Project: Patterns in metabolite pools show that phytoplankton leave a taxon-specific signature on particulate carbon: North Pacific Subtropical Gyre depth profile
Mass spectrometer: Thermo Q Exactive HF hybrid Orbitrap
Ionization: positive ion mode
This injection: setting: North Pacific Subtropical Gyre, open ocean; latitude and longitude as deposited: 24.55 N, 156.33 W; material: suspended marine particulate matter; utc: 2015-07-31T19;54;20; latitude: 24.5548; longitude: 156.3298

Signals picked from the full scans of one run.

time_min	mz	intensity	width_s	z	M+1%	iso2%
0.16	190.119	5.8e4	28	-	-	-
0.16	200.103	4.4e4	5	-	-	-
0.16	213.135	4.2e4	5	-	-	-
0.16	138.017	4.2e4	2	-	-	-
0.16	161.117	9.8e4	14	-	-	-
0.16	98.048	4.2e4	4	-	-	-
0.17	93.022	2.8e5	11	-	-	-
0.17	123.117	1.5e5	23	-	-	-
0.17	125.060	1.2e5	25	-	-	-
0.17	184.540	7.6e4	24	-	-	-
0.17	103.039	4.1e4	3	-	-	-
0.18	113.060	3.6e5	26	-	-	-
0.18	95.019	1.2e5	10	-	-	-
0.18	134.064	9.7e4	28	-	-	-
0.18	137.133	5.8e4	27	-	-	-
0.18	100.084	4.6e4	4	-	-	-
0.18	111.044	4.5e5	2	-	-	-
0.18	109.102	3.8e5	22	-	-	-
0.18	119.069	3.7e5	30	-	-	-
0.18	127.112	3.5e5	18	-	-	-
0.18	116.107	3.1e5	16	-	-	-
0.18	99.045	2.9e5	12	-	-	-
0.18	127.076	2.7e5	19	-	-	-
0.18	159.011	2.0e5	31	-	-	-
0.18	169.122	1.7e5	25	-	-	-
0.18	184.076	1.7e5	21	-	-	-
0.18	198.185	1.6e5	29	-	-	-
0.18	171.102	9.3e4	3	-	-	-
0.18	131.071	7.9e4	28	-	-	-
0.18	137.096	7.0e4	28	-	-	-
0.18	151.075	6.8e4	26	-	-	-
0.18	155.143	6.2e4	28	-	-	-
0.18	169.141	5.3e4	16	-	-	-
0.18	148.019	5.1e4	6	-	-	-
0.18	133.086	5.0e4	4	-	-	-
0.18	132.048	4.1e4	7	-	-	-
0.18	241.216	4.0e4	3	-	-	-
0.19	127.039	4.1e5	1	-	-	-
0.19	111.081	3.4e5	14	-	-	-
0.19	100.051	3.2e5	19	-	-	-
